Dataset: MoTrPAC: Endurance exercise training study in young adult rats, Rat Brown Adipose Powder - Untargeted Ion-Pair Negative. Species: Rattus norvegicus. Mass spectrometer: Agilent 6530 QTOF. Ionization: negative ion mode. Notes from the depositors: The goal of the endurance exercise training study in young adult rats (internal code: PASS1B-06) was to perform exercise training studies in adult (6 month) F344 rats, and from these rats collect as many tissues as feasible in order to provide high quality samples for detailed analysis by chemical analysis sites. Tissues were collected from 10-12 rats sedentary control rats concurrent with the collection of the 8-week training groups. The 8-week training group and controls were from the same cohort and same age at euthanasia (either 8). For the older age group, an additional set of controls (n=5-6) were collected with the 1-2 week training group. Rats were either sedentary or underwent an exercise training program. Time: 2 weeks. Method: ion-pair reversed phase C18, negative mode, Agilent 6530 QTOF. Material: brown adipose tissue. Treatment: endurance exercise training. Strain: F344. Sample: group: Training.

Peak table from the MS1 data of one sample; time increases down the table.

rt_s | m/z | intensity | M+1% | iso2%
881 | 393.161 | 9.0e3 | - | -
881 | 734.395 | 6.6e3 | - | -
881 | 680.249 | 6.3e3 | - | -
881 | 611.299 | 4.1e3 | - | -
881 | 494.282 | 4.0e3 | - | -
881 | 1155.156 | 4.0e3 | - | -
881 | 231.939 | 2.9e3 | - | -
881 | 979.457 | 2.5e3 | 73 | -
881 | 1042.289 | 2.1e3 | - | -
882 | 905.985 | 7.8e3 | - | -
882 | 752.476 | 3.7e3 | 48 | -
882 | 498.253 | 2.6e3 | - | -
882 | 600.319 | 2.5e3 | - | -
882 | 902.236 | 2.4e3 | - | -
882 | 475.160 | 2.2e3 | - | -
882 | 478.137 | 2.2e3 | - | -
884 | 810.582 | 3.3e3 | - | -
884 | 475.331 | 2.9e3 | - | -
884 | 554.290 | 2.6e3 | - | -
884 | 727.574 | 2.1e3 | - | -
885 | 567.351 | 9.0e3 | 45 | -
885 | 1039.406 | 3.0e3 | - | -
885 | 382.130 | 2.9e3 | - | -
885 | 637.345 | 2.3e3 | - | -
885 | 731.608 | 2.1e3 | - | -
886 | 580.309 | 2.1e3 | - | -
887 | 132.924 | 4.3e3 | - | -
887 | 656.830 | 4.2e3 | - | -
887 | 741.807 | 3.7e3 | - | -
888 | 544.278 | 8.1e3 | 32 | -
888 | 401.900 | 5.5e3 | - | -
888 | 557.427 | 5.1e3 | - | -
888 | 1046.348 | 3.9e3 | - | -
888 | 397.151 | 2.5e3 | - | -
888 | 546.297 | 2.3e3 | - | -
889 | 653.250 | 6.8e3 | - | -
891 | 496.312 | 5.4e3 | 39 | -
891 | 835.050 | 4.7e3 | 29 | -
891 | 1005.006 | 2.8e3 | - | -
891 | 570.331 | 2.7e3 | - | -
891 | 864.187 | 2.6e3 | - | -
891 | 829.295 | 2.6e3 | - | -
891 | 299.155 | 2.1e3 | - | -
892 | 552.332 | 7.7e3 | - | -
892 | 328.192 | 6.9e3 | - | -
892 | 848.451 | 6.5e3 | - | -
892 | 407.187 | 6.4e3 | - | -
892 | 953.494 | 5.0e3 | - | -
892 | 496.142 | 4.0e3 | - | -
892 | 691.301 | 4.0e3 | - | -
892 | 605.246 | 3.6e3 | - | -
892 | 674.361 | 3.4e3 | 35 | -
892 | 652.379 | 3.2e3 | - | -
892 | 925.166 | 3.2e3 | - | -
892 | 471.215 | 2.9e3 | - | -
892 | 685.273 | 2.4e3 | - | -
892 | 659.344 | 2.4e3 | - | -
893 | 653.300 | 9.0e3 | 38 | -
893 | 592.252 | 7.7e3 | - | -
893 | 1019.611 | 7.1e3 | 66 | -
893 | 225.186 | 2.7e3 | - | -
893 | 833.465 | 2.6e3 | - | -
893 | 677.231 | 2.3e3 | - | -
893 | 669.298 | 2.1e3 | - | -
893 | 378.157 | 2.0e3 | - | -
894 | 929.494 | 8.7e3 | 48 | -
894 | 1100.652 | 7.3e3 | - | -
894 | 594.341 | 7.1e3 | - | -
894 | 921.232 | 7.0e3 | - | -
894 | 646.233 | 6.2e3 | - | -
894 | 995.609 | 5.9e3 | - | -
894 | 1014.470 | 5.7e3 | 39 | -
894 | 802.469 | 5.6e3 | 39 | 23
894 | 660.349 | 4.4e3 | 36 | -
894 | 566.331 | 4.2e3 | - | -
894 | 830.501 | 3.9e3 | - | -
894 | 731.209 | 3.5e3 | - | -
894 | 558.286 | 3.4e3 | - | -
894 | 998.287 | 2.7e3 | - | -
894 | 415.353 | 2.6e3 | - | -
894 | 824.451 | 2.5e3 | - | -
894 | 816.187 | 2.2e3 | - | -
895 | 665.095 | 1.1e4 | 20 | -
895 | 750.072 | 5.7e3 | - | -
895 | 568.309 | 4.7e3 | 34 | -
895 | 920.027 | 4.0e3 | 36 | -
895 | 1006.209 | 3.6e3 | - | -
895 | 297.244 | 3.1e3 | - | -
895 | 1091.185 | 2.8e3 | - | -
896 | 367.216 | 7.9e3 | - | -
896 | 303.233 | 7.6e3 | - | -
896 | 594.299 | 7.3e3 | - | -
896 | 1026.320 | 5.9e3 | 52 | -
896 | 694.233 | 4.5e3 | - | -
896 | 835.510 | 4.1e3 | 50 | -
896 | 928.290 | 3.6e3 | - | -
896 | 779.209 | 3.6e3 | - | -
896 | 436.252 | 3.4e3 | - | -
896 | 506.348 | 3.2e3 | - | -
896 | 435.209 | 3.2e3 | - | -
896 | 851.473 | 2.7e3 | - | -
897 | 583.284 | 2.8e3 | - | -
897 | 812.455 | 2.8e3 | - | -
898 | 714.297 | 6.1e3 | 49 | -
898 | 892.514 | 5.1e3 | - | -
898 | 944.939 | 3.3e3 | - | -
898 | 161.093 | 3.0e3 | - | -
898 | 740.258 | 2.7e3 | - | -
898 | 812.514 | 2.3e3 | - | -
898 | 706.285 | 2.1e3 | - | -
899 | 687.324 | 8.0e3 | 26 | -
899 | 1002.320 | 7.1e3 | 44 | 19
899 | 411.242 | 6.4e3 | - | -
899 | 945.229 | 6.4e3 | 40 | -
899 | 755.211 | 5.9e3 | - | -
899 | 1128.587 | 5.7e3 | 54 | -
899 | 483.272 | 5.5e3 | - | -
899 | 482.348 | 5.4e3 | - | -
899 | 671.237 | 4.1e3 | - | -
899 | 986.606 | 3.6e3 | - | -
899 | 1001.561 | 3.4e3 | - | -
899 | 854.501 | 2.8e3 | - | -
899 | 1092.647 | 2.7e3 | - | -
899 | 1069.624 | 2.5e3 | - | -
899 | 205.083 | 2.4e3 | - | -
899 | 1115.186 | 2.4e3 | - | -
899 | 1113.632 | 2.3e3 | - | -
900 | 1114.623 | 7.4e3 | - | -
900 | 684.348 | 6.6e3 | 38 | -
900 | 826.222 | 4.9e3 | 33 | -
900 | 653.290 | 4.2e3 | - | -
900 | 1030.209 | 3.6e3 | - | -
900 | 455.269 | 3.1e3 | - | -
900 | 1094.563 | 2.2e3 | - | -
900 | 446.288 | 2.1e3 | - | -
901 | 741.245 | 9.1e3 | 35 | -
901 | 543.308 | 8.3e3 | - | -
901 | 620.358 | 5.9e3 | - | -
901 | 540.332 | 5.5e3 | 26 | -
901 | 1104.588 | 4.2e3 | 64 | -
901 | 1074.318 | 3.5e3 | 46 | -
901 | 911.199 | 3.2e3 | - | -
901 | 499.297 | 2.8e3 | - | -
901 | 977.564 | 2.7e3 | - | -
901 | 1189.565 | 2.0e3 | - | -
902 | 655.421 | 9.6e3 | 58 | -
902 | 1090.620 | 8.8e3 | - | -
902 | 646.234 | 6.7e3 | 31 | -
902 | 558.287 | 6.2e3 | - | -
902 | 504.310 | 5.8e3 | - | -
902 | 1175.600 | 4.0e3 | - | -
902 | 970.352 | 2.9e3 | - | -
902 | 1165.566 | 2.7e3 | 93 | -
902 | 546.286 | 2.2e3 | - | -
903 | 844.517 | 7.0e3 | 49 | -
903 | 1080.588 | 6.4e3 | 52 | -
903 | 1097.677 | 5.9e3 | 68 | -
903 | 830.500 | 4.6e3 | 44 | -
903 | 731.210 | 4.0e3 | - | -
903 | 564.337 | 3.0e3 | 48 | -
904 | 1006.208 | 7.5e3 | 38 | -
904 | 858.533 | 7.4e3 | 59 | 31
904 | 349.206 | 5.2e3 | - | -
904 | 271.228 | 4.9e3 | - | -
904 | 758.420 | 3.0e3 | - | -
904 | 816.486 | 2.3e3 | - | -
905 | 251.202 | 5.8e3 | - | -
905 | 1091.186 | 5.0e3 | 33 | -
905 | 1176.163 | 4.0e3 | 38 | -
905 | 496.232 | 3.8e3 | - | -
905 | 1116.634 | 3.1e3 | 54 | -
905 | 943.509 | 2.8e3 | 71 | -
905 | 1081.247 | 2.7e3 | 124 | -
906 | 767.260 | 8.1e3 | 36 | -
906 | 852.237 | 6.2e3 | - | -
906 | 433.236 | 5.7e3 | - | -
906 | 937.215 | 3.8e3 | 36 | -
906 | 568.254 | 3.5e3 | - | -
906 | 975.499 | 3.3e3 | - | -
906 | 1072.302 | 3.1e3 | 43 | -
906 | 1022.193 | 3.0e3 | - | -
906 | 1107.170 | 2.3e3 | - | -
906 | 1157.279 | 2.2e3 | 47 | -
906 | 568.316 | 2.2e3 | - | -
907 | 611.272 | 4.2e3 | - | -
907 | 679.307 | 3.7e3 | - | -
907 | 696.249 | 2.9e3 | - | -
907 | 472.303 | 2.6e3 | - | -
907 | 1048.362 | 2.6e3 | 55 | -
908 | 307.195 | 8.0e3 | 22 | -
908 | 628.361 | 7.1e3 | 54 | 17
908 | 647.323 | 5.4e3 | - | -
908 | 569.321 | 3.4e3 | - | -
908 | 567.289 | 2.9e3 | - | -
908 | 1161.630 | 2.5e3 | 50 | -
908 | 716.314 | 2.4e3 | - | -
909 | 897.232 | 1.0e4 | - | -
909 | 982.208 | 7.4e3 | 36 | -
909 | 1052.651 | 6.1e3 | 54 | -
909 | 834.530 | 4.6e3 | 39 | 21
909 | 1076.652 | 3.8e3 | 66 | -
909 | 1137.629 | 3.7e3 | - | -
909 | 680.365 | 3.7e3 | - | -
909 | 636.351 | 3.5e3 | 50 | -
909 | 537.256 | 2.9e3 | - | -
909 | 765.467 | 2.4e3 | - | -
909 | 471.264 | 2.1e3 | - | -
910 | 573.424 | 5.7e3 | 46 | -
910 | 1067.185 | 5.3e3 | 40 | -
910 | 1152.164 | 4.8e3 | 25 | -
910 | 367.232 | 4.7e3 | 32 | -
911 | 656.832 | 6.9e3 | - | -
911 | 741.810 | 6.3e3 | - | -
911 | 826.787 | 5.2e3 | - | -
911 | 473.231 | 4.5e3 | - | -
911 | 656.367 | 3.1e3 | 51 | -
911 | 996.742 | 3.0e3 | - | -
911 | 1081.718 | 3.0e3 | - | -
911 | 607.263 | 2.9e3 | - | -
911 | 570.327 | 2.7e3 | 55 | -
911 | 574.333 | 2.5e3 | - | -
911 | 592.324 | 2.3e3 | - | -
911 | 457.401 | 2.2e3 | - | -
912 | 486.877 | 7.9e3 | - | -
912 | 381.233 | 7.8e3 | - | -
912 | 571.854 | 7.8e3 | - | -
912 | 401.899 | 6.5e3 | - | -
912 | 509.155 | 6.3e3 | - | -
912 | 1002.322 | 6.1e3 | 49 | -
912 | 572.304 | 6.0e3 | 34 | -
912 | 594.269 | 5.5e3 | - | -
912 | 679.112 | 4.6e3 | - | -
912 | 297.245 | 3.4e3 | - | -
912 | 316.921 | 3.4e3 | - | -
912 | 764.088 | 3.2e3 | - | -
912 | 849.066 | 2.9e3 | - | -
912 | 679.250 | 2.7e3 | - | -
912 | 1166.694 | 2.5e3 | - | -
912 | 1024.303 | 2.5e3 | - | -
912 | 764.225 | 2.5e3 | - | -
912 | 934.043 | 2.2e3 | - | -
913 | 438.269 | 7.7e3 | 42 | -
913 | 594.133 | 5.4e3 | - | -
913 | 911.764 | 3.9e3 | - | -
913 | 231.943 | 3.4e3 | - | -
914 | 716.257 | 9.8e3 | 27 | -
914 | 801.235 | 7.1e3 | 30 | -
914 | 526.301 | 7.1e3 | - | -
914 | 549.321 | 5.9e3 | 44 | 18
914 | 502.295 | 5.9e3 | - | -
914 | 886.213 | 5.9e3 | 31 | -
914 | 461.323 | 5.4e3 | - | -
914 | 971.190 | 3.9e3 | - | -
914 | 719.274 | 3.2e3 | - | -
914 | 1056.169 | 2.9e3 | 35 | -
914 | 543.327 | 2.9e3 | - | -
914 | 386.195 | 2.3e3 | - | -
915 | 753.291 | 9.2e3 | 29 | -
915 | 838.270 | 9.2e3 | - | -
915 | 687.384 | 9.1e3 | 38 | -
915 | 604.363 | 7.9e3 | 42 | -
915 | 648.249 | 6.2e3 | 27 | -
915 | 425.259 | 6.0e3 | 30 | -
915 | 458.349 | 5.3e3 | 37 | -
915 | 923.247 | 5.0e3 | - | -
915 | 382.255 | 4.6e3 | 25 | -
915 | 1008.224 | 4.2e3 | - | -
915 | 673.368 | 3.5e3 | 49 | -
915 | 733.227 | 3.4e3 | - | -
915 | 692.316 | 2.9e3 | - | -
915 | 1093.202 | 2.9e3 | - | -
915 | 205.083 | 2.8e3 | - | -
915 | 461.363 | 2.7e3 | - | -
915 | 1178.178 | 2.5e3 | - | -
915 | 652.384 | 2.4e3 | - | -
915 | 713.351 | 2.3e3 | - | -
915 | 940.622 | 2.2e3 | - | -
915 | 398.327 | 2.2e3 | - | -
915 | 804.252 | 2.1e3 | - | -
916 | 460.284 | 4.4e3 | - | -
916 | 684.410 | 3.9e3 | 35 | -
916 | 665.340 | 3.7e3 | - | -
916 | 469.285 | 3.4e3 | - | -
916 | 662.367 | 3.3e3 | - | -
917 | 622.233 | 7.1e3 | 21 | -
917 | 973.626 | 6.3e3 | 54 | -
917 | 481.330 | 6.0e3 | - | -
917 | 1019.650 | 5.6e3 | 47 | 21
917 | 707.211 | 4.8e3 | - | -
917 | 1163.645 | 4.4e3 | 62 | -
917 | 792.187 | 3.2e3 | - | -
917 | 633.353 | 2.7e3 | - | -
917 | 630.376 | 2.1e3 | - | -
917 | 566.502 | 2.0e3 | - | -
917 | 1041.631 | 2.0e3 | - | -
918 | 1032.586 | 1.0e4 | 44 | -
918 | 534.281 | 7.0e3 | 25 | -
918 | 820.515 | 4.2e3 | 54 | -
918 | 1117.565 | 4.1e3 | - | -
918 | 359.219 | 3.2e3 | - | -
918 | 385.270 | 2.4e3 | - | -
918 | 905.565 | 2.3e3 | - | -
919 | 540.331 | 7.5e3 | 31 | -
919 | 1134.654 | 7.0e3 | 61 | 26
919 | 1131.676 | 4.1e3 | 53 | -
919 | 721.325 | 3.9e3 | 39 | -
919 | 724.302 | 3.6e3 | 41 | -
919 | 530.304 | 3.3e3 | - | -
919 | 528.474 | 2.9e3 | - | -
919 | 362.195 | 2.9e3 | - | -
920 | 309.204 | 8.6e3 | 26 | -
920 | 718.350 | 4.1e3 | - | -
920 | 353.217 | 2.2e3 | - | -
921 | 472.231 | 1.0e4 | 21 | -
921 | 950.385 | 8.2e3 | 45 | 18
921 | 806.499 | 4.9e3 | 60 | 36
921 | 143.991 | 4.2e3 | - | -
921 | 644.308 | 4.1e3 | - | -
921 | 608.355 | 4.0e3 | - | -
921 | 502.373 | 3.5e3 | - | -
921 | 904.567 | 2.6e3 | - | -
921 | 352.245 | 2.6e3 | - | -
921 | 982.670 | 2.3e3 | 51 | -
921 | 561.349 | 2.0e3 | - | -
922 | 982.207 | 9.4e3 | - | -
922 | 1045.664 | 8.9e3 | 51 | 15
922 | 351.220 | 4.7e3 | - | -
922 | 484.364 | 4.3e3 | 33 | -
922 | 381.247 | 4.2e3 | - | -
922 | 568.345 | 4.1e3 | 60 | -
922 | 1067.648 | 2.9e3 | 49 | -
922 | 487.339 | 2.9e3 | - | -
922 | 1026.318 | 2.8e3 | 56 | -
923 | 572.317 | 7.5e3 | 33 | -
923 | 1067.185 | 6.7e3 | 26 | -
923 | 684.298 | 5.0e3 | - | -
923 | 413.291 | 2.7e3 | - | -
923 | 704.298 | 2.7e3 | - | -
923 | 1094.646 | 2.5e3 | - | -
923 | 742.271 | 2.1e3 | - | -
924 | 1058.604 | 9.5e3 | 62 | -
924 | 321.211 | 7.4e3 | 24 | -
924 | 1143.582 | 5.7e3 | 47 | -
924 | 966.640 | 2.2e3 | - | -
925 | 818.204 | 9.7e3 | 32 | 10
925 | 979.577 | 5.3e3 | 70 | -
925 | 988.159 | 4.3e3 | 33 | -
925 | 541.292 | 4.2e3 | 35 | -
925 | 1064.555 | 3.4e3 | 65 | -
925 | 645.278 | 3.1e3 | - | -
925 | 363.221 | 3.1e3 | - | -
925 | 1149.532 | 2.4e3 | - | -
926 | 1104.684 | 1.0e4 | 49 | 17
926 | 1084.619 | 7.9e3 | 66 | 21
926 | 665.340 | 6.5e3 | 42 | -
926 | 903.182 | 5.7e3 | 31 | -
926 | 662.366 | 5.6e3 | 28 | 17
926 | 1163.646 | 5.6e3 | 57 | 23
926 | 1169.597 | 3.9e3 | 69 | -
926 | 609.353 | 3.1e3 | - | -
926 | 1073.137 | 2.8e3 | - | -
926 | 606.378 | 2.5e3 | - | -
926 | 506.326 | 2.5e3 | 35 | -
927 | 729.386 | 6.7e3 | 45 | -
927 | 1189.662 | 4.2e3 | 73 | -
927 | 613.287 | 3.9e3 | - | -
927 | 774.567 | 3.0e3 | - | -
927 | 435.252 | 2.9e3 | - | -
927 | 566.348 | 2.6e3 | - | -
927 | 698.265 | 2.2e3 | - | -
927 | 498.247 | 2.1e3 | - | -
928 | 1008.224 | 7.1e3 | 35 | -
928 | 335.220 | 5.6e3 | 32 | -
928 | 338.195 | 5.4e3 | - | -
928 | 1093.202 | 4.9e3 | 35 | -
928 | 633.352 | 4.6e3 | 43 | -
928 | 1052.336 | 4.4e3 | 52 | -
928 | 1178.178 | 3.2e3 | 42 | -
928 | 748.553 | 2.4e3 | - | -
929 | 486.877 | 7.4e3 | - | -
929 | 656.832 | 5.8e3 | - | -
929 | 395.248 | 5.6e3 | - | -
929 | 741.809 | 5.1e3 | - | -
929 | 848.581 | 4.4e3 | 81 | -
929 | 911.763 | 3.6e3 | - | -
929 | 1152.163 | 3.4e3 | - | -
929 | 826.787 | 3.2e3 | - | -
929 | 996.743 | 2.9e3 | - | -
929 | 572.330 | 2.6e3 | - | -
929 | 821.434 | 2.5e3 | 59 | -
929 | 1081.714 | 2.3e3 | - | -
930 | 511.305 | 6.9e3 | 31 | -
930 | 655.473 | 2.4e3 | - | -
930 | 677.454 | 2.4e3 | - | -
930 | 494.213 | 2.3e3 | - | -
931 | 1120.667 | 6.0e3 | 60 | 25
931 | 1179.630 | 4.9e3 | 48 | 19
931 | 413.292 | 2.0e3 | - | -
932 | 1094.652 | 9.6e3 | 56 | 25
932 | 439.274 | 4.7e3 | 31 | -
